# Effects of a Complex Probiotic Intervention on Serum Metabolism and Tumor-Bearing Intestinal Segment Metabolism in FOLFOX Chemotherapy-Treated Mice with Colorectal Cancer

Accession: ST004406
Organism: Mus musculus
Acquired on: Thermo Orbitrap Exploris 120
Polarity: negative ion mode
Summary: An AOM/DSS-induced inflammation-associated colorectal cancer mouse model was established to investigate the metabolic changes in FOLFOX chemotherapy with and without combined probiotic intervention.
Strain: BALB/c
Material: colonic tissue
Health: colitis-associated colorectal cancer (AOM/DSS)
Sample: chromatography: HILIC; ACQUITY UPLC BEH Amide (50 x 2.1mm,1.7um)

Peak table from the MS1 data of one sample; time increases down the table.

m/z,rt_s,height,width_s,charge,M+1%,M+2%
235.045,81,2.3e5,4,-,-,-
290.918,81,2.2e5,5,-,-,-
157.908,81,2.1e5,11,-,-,-
318.872,81,2.1e5,4,-,-,-
248.972,81,2.0e5,29,-,-,-
182.996,81,1.9e5,15,-,-,-
287.124,81,1.8e5,4,-,-,-
184.926,81,1.8e5,12,-,-,-
292.012,81,1.8e5,4,-,-,-
218.081,81,1.8e5,3,-,-,-
168.857,81,1.7e5,9,-,-,-
310.057,81,1.7e5,6,-,-,-
226.026,81,1.6e5,9,-,-,-
199.037,82,1.1e6,5,-,-,-
137.035,82,7.7e5,5,-,-,-
135.894,82,7.1e5,15,-,-,-
819.548,82,6.8e5,11,-,-,-
302.898,82,5.5e5,7,-,-,-
222.040,82,5.5e5,3,1,23,-
248.053,82,5.1e5,4,-,-,-
413.055,82,4.8e5,7,-,-,-
182.929,82,4.1e5,12,-,-,-
416.227,82,3.9e5,3,-,-,-
201.034,82,3.8e5,15,-,-,-
748.526,82,3.4e5,7,1,46,-
185.012,82,3.0e5,3,-,-,-
477.280,82,3.0e5,25,-,-,-
432.222,82,2.6e5,7,-,-,-
300.073,82,2.5e5,13,-,-,-
171.888,82,2.1e5,13,-,-,-
847.576,82,2.1e5,9,-,-,-
150.886,82,2.1e5,7,-,-,-
254.032,82,2.0e5,32,-,-,-
155.910,82,1.9e5,15,-,-,-
166.860,82,1.8e5,8,-,-,-
282.895,82,1.7e5,5,-,-,-
234.956,82,1.6e5,5,-,-,-
147.066,82,1.5e5,7,-,-,-
137.986,82,1.8e6,11,-,-,-
329.102,82,1.3e6,7,1,18,-
137.024,82,1.1e6,5,-,-,-
96.969,82,2.3e5,21,-,-,-
254.102,82,1.9e5,3,-,-,-
306.892,82,1.8e5,5,-,-,-
173.885,82,1.8e5,12,-,-,-
153.981,82,1.7e5,32,-,-,-
257.067,82,1.5e5,11,-,-,-
206.081,83,1.6e6,4,1,13,-
253.092,83,1.5e6,6,1,8,-
84.009,83,3.1e5,36,-,-,-
169.017,83,2.9e5,4,-,-,-
764.520,83,1.5e5,11,-,-,-
135.920,84,7.7e5,17,-,-,-
121.944,84,6.4e5,18,-,-,-
328.096,84,6.0e5,4,-,-,-
287.054,84,5.2e5,5,-,-,-
156.004,84,3.7e5,35,-,-,-
325.183,84,3.4e5,32,-,-,-
192.989,84,3.3e5,11,-,-,-
367.137,84,3.1e5,6,-,-,-
98.020,84,2.8e5,9,-,-,-
506.287,84,2.0e5,7,-,-,-
331.118,84,1.8e5,6,-,-,-
194.056,84,1.8e5,32,-,-,-
177.905,84,1.6e5,15,-,-,-
241.046,84,1.5e5,13,-,-,-
843.548,84,6.2e5,8,-,-,-
393.194,84,4.9e5,9,-,-,-
189.112,84,3.1e5,4,-,-,-
289.051,84,1.8e5,4,-,-,-
209.948,85,8.8e5,14,1,15,16
112.985,85,8.4e5,36,-,-,-
551.266,85,8.3e5,7,1,56,-
116.972,85,5.4e5,21,-,-,-
226.984,85,2.3e5,6,-,-,-
261.133,85,2.2e5,7,-,-,-
871.579,85,1.9e5,8,-,-,-
270.074,85,1.5e5,7,-,-,-
232.975,85,1.5e5,3,-,-,-
117.928,86,2.3e5,21,-,-,-
335.125,86,1.8e5,8,-,-,-
137.917,86,3.2e5,17,-,-,-
840.574,86,3.1e5,15,-,-,-
299.149,86,2.5e5,8,-,-,-
356.218,86,2.4e5,5,-,-,-
362.144,86,2.0e5,5,-,-,-
118.969,86,2.0e5,21,-,-,-
164.021,87,9.9e5,5,-,-,-
165.019,87,9.8e5,9,-,-,-
259.042,87,5.4e5,5,-,-,-
121.029,87,4.1e5,33,-,-,-
315.173,87,1.9e5,3,-,-,-
412.090,87,1.7e5,3,-,-,-
392.195,87,1.7e5,3,-,-,-
367.944,87,1.7e5,5,-,-,-
193.013,88,1.7e6,5,-,-,-
266.993,88,1.6e6,5,1,9,-
190.035,88,1.1e6,32,-,-,-
282.967,88,1.1e6,5,-,-,-
314.054,88,7.4e5,5,1,25,-
188.035,88,6.8e5,4,-,-,-
220.031,88,6.2e5,5,-,-,-
357.997,88,2.5e5,7,-,-,-
140.010,88,2.3e5,6,-,-,-
209.081,88,2.2e5,3,-,-,-
367.054,88,1.8e5,4,-,-,-
340.925,88,1.8e5,4,-,-,-
115.998,88,1.7e5,25,-,-,-
283.059,88,1.7e5,5,-,-,-
403.055,88,1.7e5,3,-,-,-
144.045,88,1.6e5,7,-,-,-
345.963,88,1.5e5,4,-,-,-
97.004,88,6.9e5,9,-,-,-
114.030,88,6.0e5,6,-,-,-
195.010,88,5.9e5,5,-,-,-
139.006,88,5.6e5,5,-,-,-
129.055,88,5.2e5,22,-,-,-
211.027,88,5.1e5,4,-,-,-
214.995,88,2.9e5,6,-,-,-
339.057,88,2.8e5,5,-,-,-
158.033,88,2.6e5,5,-,-,-
99.020,88,1.6e5,27,-,-,-
116.928,89,1.8e6,23,-,-,-
237.054,89,1.2e6,5,-,-,-
174.022,89,2.3e5,6,-,-,-
197.044,89,2.0e5,5,-,-,-
197.012,90,1.3e6,9,-,-,-
94.980,90,6.9e5,30,-,-,-
390.201,90,5.6e5,5,-,-,-
192.066,90,4.6e5,4,-,-,-
816.575,90,3.9e5,16,1,58,-
181.050,90,3.7e5,6,-,-,-
164.057,90,2.4e5,6,-,-,-
199.048,90,2.3e5,5,-,-,-
351.099,90,2.0e5,4,-,-,-
389.055,90,1.6e5,3,-,-,-
315.123,90,1.9e6,5,1,21,-
88.004,90,7.2e5,33,-,-,-
175.024,90,6.3e5,7,-,-,-
202.028,90,3.6e5,5,-,-,-
378.118,90,2.6e5,4,-,-,-
323.113,90,2.4e5,7,-,-,-
193.071,90,2.2e5,14,-,-,-
373.081,90,1.5e5,4,-,-,-
162.939,91,4.7e5,21,-,-,-
386.210,91,2.5e5,4,-,-,-
112.003,91,2.0e5,27,-,-,-
176.980,91,1.9e5,22,-,-,-
841.577,91,1.5e5,15,-,-,-
107.050,92,7.0e5,5,-,-,-
162.041,92,6.3e5,7,-,-,-
257.042,92,2.2e5,11,-,-,-
112.015,92,1.9e5,42,-,-,-
132.946,92,1.8e5,19,-,-,-
156.066,92,1.8e5,34,-,-,-
364.123,92,1.7e5,5,-,-,-
198.907,92,1.5e5,15,-,-,-
243.170,92,1.2e6,8,1,13,-
191.078,92,1.2e6,5,-,-,-
443.255,92,1.2e6,9,1,24,34
305.054,92,8.1e5,5,-,-,-
374.174,92,6.8e5,5,1,16,-
263.139,92,5.5e5,5,-,-,-
167.034,92,4.8e5,5,-,-,-
332.072,92,4.1e5,6,-,-,-
225.112,92,3.6e5,7,-,-,-
307.050,92,2.7e5,4,-,-,-
543.317,92,2.2e5,7,-,-,-
192.958,92,1.9e5,22,-,-,-
242.996,92,1.6e5,4,-,-,-
410.150,93,6.6e5,5,-,-,-
437.169,93,6.0e5,5,1,22,-
192.033,93,5.3e5,7,-,-,-
221.023,93,2.9e5,5,-,-,-
155.983,93,2.8e5,16,-,-,-
412.147,93,2.4e5,5,-,-,-
131.057,93,2.3e5,6,-,-,-
213.916,93,2.3e5,5,-,-,-
539.342,93,2.1e5,5,-,-,-
467.300,93,1.7e6,9,1,30,-
224.961,93,1.0e6,5,-,-,-
141.980,93,9.2e5,5,-,-,-
197.942,93,5.0e5,5,-,-,-
240.935,93,4.0e5,5,-,-,-
302.957,93,3.9e5,3,-,-,-
261.043,93,3.8e5,5,-,-,-
98.020,93,3.6e5,13,-,-,-
372.212,93,3.4e5,5,-,-,-
318.931,93,2.4e5,3,-,-,-
199.939,93,1.8e5,3,-,-,-
209.045,93,1.5e5,8,-,-,-
261.127,94,4.9e5,7,-,-,-
114.019,94,4.8e5,35,-,-,-
408.189,94,1.7e5,7,-,-,-
435.209,94,1.5e5,3,-,-,-
407.279,95,1.3e6,9,1,28,-
178.050,95,9.6e5,5,-,-,-
334.085,95,9.5e5,4,-,-,-
87.045,95,5.6e5,15,-,-,-
470.275,95,4.2e5,9,-,-,-
325.128,95,1.9e5,6,-,-,-
304.095,95,1.6e5,3,-,-,-
79.957,95,1.4e6,36,-,-,-
182.075,95,9.1e5,4,-,-,-
847.641,95,8.3e5,10,1,49,37
188.092,95,8.1e5,5,-,-,-
233.029,95,7.6e5,32,-,-,-
874.661,95,6.1e5,8,1,47,-
241.040,95,6.0e5,5,-,-,-
219.058,95,5.3e5,4,-,-,-
180.027,95,5.2e5,18,-,-,-
375.108,95,4.4e5,5,-,-,-
265.084,95,3.2e5,5,-,-,-
276.071,95,3.1e5,24,-,-,-
180.033,95,3.1e5,4,-,-,-
257.014,95,2.4e5,4,-,-,-
99.021,95,2.4e5,20,-,-,-
374.124,95,2.4e5,5,-,-,-
139.092,95,2.4e5,4,-,-,-
357.097,95,2.3e5,4,-,-,-
503.266,95,2.2e5,9,-,-,-
185.038,95,1.9e5,18,-,-,-
219.038,95,1.8e5,13,-,-,-
506.310,95,1.8e5,7,-,-,-
221.055,95,1.8e5,3,-,-,-
243.037,95,1.7e5,3,-,-,-
284.033,95,1.7e5,3,-,-,-
458.347,95,1.6e5,8,-,-,-
871.689,96,7.7e5,8,1,49,-
131.034,96,7.3e5,18,-,-,-
111.947,96,5.8e5,35,-,-,-
176.038,96,5.3e5,5,-,-,-
310.114,96,3.6e5,6,-,-,-
268.059,96,3.0e5,5,-,-,-
283.190,96,2.3e5,10,-,-,-
294.077,96,1.7e5,18,-,-,-
189.030,96,1.6e5,3,-,-,-
103.030,96,1.5e5,17,-,-,-
845.628,97,1.0e6,9,1,61,-
869.672,97,8.9e5,7,1,53,-
102.031,97,6.6e5,32,-,-,-
872.648,97,6.5e5,8,1,58,-
285.206,97,4.0e5,10,-,-,-
403.083,97,3.3e5,4,-,-,-
818.594,97,3.1e5,16,-,-,-
843.657,97,2.1e5,6,-,-,-
844.612,97,2.0e5,13,-,-,-
369.088,97,1.8e5,5,-,-,-
446.181,97,1.8e5,3,-,-,-
103.030,97,1.5e5,19,-,-,-
819.607,97,2.8e5,7,1,68,-
406.196,97,2.6e5,6,-,-,-
227.201,97,2.4e5,44,-,-,-
311.167,97,2.2e5,31,-,-,-
867.657,97,1.7e5,5,-,-,-
236.991,97,1.5e5,11,-,-,-
333.111,98,1.6e6,5,1,14,-
386.074,98,8.2e5,16,1,15,-
273.006,98,7.8e5,5,-,-,-
172.097,98,6.6e5,5,-,-,-
227.128,98,6.3e5,7,-,-,-
396.107,98,5.8e5,5,-,-,-
201.034,98,5.5e5,5,-,-,-
83.025,98,4.5e5,29,-,-,-
764.597,98,3.3e5,6,-,-,-
185.021,98,3.1e5,11,-,-,-
219.977,98,2.6e5,17,-,-,-
469.192,98,2.6e5,5,-,-,-
442.173,98,2.5e5,5,-,-,-
365.232,98,2.3e5,5,-,-,-
143.991,98,2.2e5,23,-,-,-
324.122,98,2.1e5,4,-,-,-
213.087,98,2.1e5,34,-,-,-
256.012,98,1.9e5,26,-,-,-
197.807,98,1.7e5,19,-,-,-
195.810,98,1.7e5,19,-,-,-
215.032,98,1.6e5,6,-,-,-
841.642,98,1.6e5,5,-,-,-
146.024,98,1.6e5,24,-,-,-
180.077,98,1.5e5,6,-,-,-
199.037,99,1.5e6,5,-,-,-
791.578,99,4.4e5,7,-,-,-
208.061,99,4.4e5,6,-,-,-
240.035,99,3.9e5,29,-,-,-
203.022,99,3.8e5,23,-,-,-
485.090,99,3.6e5,28,-,-,-
163.061,99,3.0e5,7,-,-,-
143.034,99,2.2e5,6,-,-,-
294.048,99,1.7e5,7,-,-,-
245.059,99,1.5e5,3,-,-,-
296.099,99,5.4e5,7,-,-,-
815.626,99,3.3e5,6,1,50,-
245.092,99,2.0e5,4,-,-,-
213.066,99,1.6e5,11,-,-,-
413.274,99,1.5e5,3,-,-,-
107.050,100,1.0e6,5,-,-,-
792.584,100,6.2e5,7,1,52,-
142.025,100,4.4e5,54,-,-,-
822.511,100,4.1e5,5,1,54,38
293.064,100,3.3e5,5,-,-,-
546.391,100,2.8e5,6,-,-,-
233.042,100,2.6e5,5,-,-,-
257.088,100,2.5e5,4,-,-,-
295.061,100,2.5e5,15,-,-,-
838.486,100,2.4e5,6,-,-,-
865.504,100,2.3e5,5,-,-,-
199.072,100,2.2e5,7,-,-,-
405.263,100,1.9e5,7,-,-,-
320.083,100,1.8e5,3,-,-,-
323.072,100,1.5e5,13,-,-,-
853.604,101,7.7e5,5,1,42,-
382.080,101,5.4e5,5,-,-,-
253.049,101,5.0e5,5,-,-,-
148.043,101,3.4e5,4,-,-,-
364.069,101,3.4e5,4,-,-,-
228.027,101,3.1e5,10,-,-,-
849.530,101,2.9e5,5,1,53,-
275.031,101,2.9e5,3,-,-,-
892.619,101,2.6e5,3,-,-,-
795.493,101,2.3e5,5,1,50,82
272.056,101,2.0e5,3,-,-,-
308.000,101,1.8e5,27,-,-,-
156.030,101,1.7e5,3,-,-,-
156.990,101,1.5e6,27,-,-,-
211.027,101,1.5e6,4,-,-,-
789.610,101,1.3e6,6,1,40,-
763.553,101,1.1e6,7,-,-,-
115.040,101,1.0e6,7,-,-,-
787.595,101,9.4e5,7,1,48,-
735.519,101,8.2e5,7,1,58,-
84.620,101,7.3e5,3,-,-,-
790.569,101,4.5e5,7,-,-,-
98.028,101,4.1e5,23,-,-,-
602.299,101,3.5e5,6,-,-,-
142.050,101,3.3e5,5,-,-,-
231.044,101,3.3e5,3,-,-,-
327.134,101,3.3e5,4,-,-,-
197.056,101,2.6e5,23,-,-,-
81.949,101,2.5e5,6,-,-,-
113.024,101,2.4e5,24,-,-,-
158.082,101,2.4e5,5,-,-,-
185.056,101,2.3e5,5,-,-,-
381.096,101,2.3e5,3,-,-,-
226.030,101,2.2e5,3,-,-,-
386.210,101,2.0e5,3,-,-,-
365.013,101,1.7e5,8,-,-,-
187.097,101,1.6e5,5,-,-,-
751.545,101,1.5e5,7,-,-,-
117.019,102,1.5e6,35,-,-,-
177.040,102,8.2e5,34,-,-,-
453.153,102,6.1e5,5,-,-,-
290.051,102,5.7e5,26,-,-,-
84.951,102,2.5e5,7,-,-,-
875.574,102,2.2e5,5,-,-,-
72.009,102,2.1e5,31,-,-,-
325.062,102,2.1e5,7,-,-,-
800.589,103,1.2e6,7,1,50,-
762.539,103,6.8e5,7,-,-,-
843.584,103,6.1e5,5,1,43,-
805.599,103,4.8e5,7,1,41,40
687.548,103,3.4e5,5,-,-,-
859.554,103,3.0e5,5,1,46,-
149.045,103,2.8e5,17,-,-,-
837.595,103,2.5e5,5,1,57,-
775.595,103,2.5e5,5,-,-,-
786.574,103,2.5e5,7,-,-,-
845.558,103,1.7e5,5,-,-,-
155.001,103,1.2e6,26,-,-,-
518.359,103,1.0e6,5,1,29,-
803.588,103,7.0e5,5,1,50,-
102.019,103,5.6e5,33,-,-,-
289.066,103,5.2e5,25,-,-,-
813.540,103,4.6e5,3,-,-,-
155.020,103,4.0e5,35,-,-,-
84.732,103,3.6e5,5,-,-,-
154.050,103,3.3e5,13,-,-,-
630.374,103,2.8e5,6,1,50,-
142.020,103,2.5e5,23,-,-,-
723.518,103,2.4e5,7,-,-,-
364.123,103,2.2e5,11,-,-,-
846.558,103,2.0e5,4,-,-,-
183.027,103,2.0e5,13,-,-,-
124.040,103,1.6e5,8,-,-,-
361.123,104,1.7e6,13,-,-,-
110.975,104,1.3e6,4,-,-,-
374.075,104,9.4e5,4,-,-,-
747.563,104,8.2e5,6,1,51,-
366.134,104,5.2e5,13,-,-,-
184.006,104,3.7e5,4,-,-,-
750.538,104,2.5e5,6,-,-,-
184.061,104,1.9e5,11,-,-,-
603.304,104,1.8e5,3,-,-,-
626.344,105,1.8e6,5,1,39,21
146.027,105,1.5e6,6,-,-,-
492.344,105,9.6e5,5,1,26,-
162.022,105,8.6e5,5,-,-,-
138.055,105,6.2e5,5,-,-,-
392.181,105,4.7e5,5,-,-,-
540.324,105,4.1e5,8,-,-,-
684.345,105,3.7e5,5,1,42,-
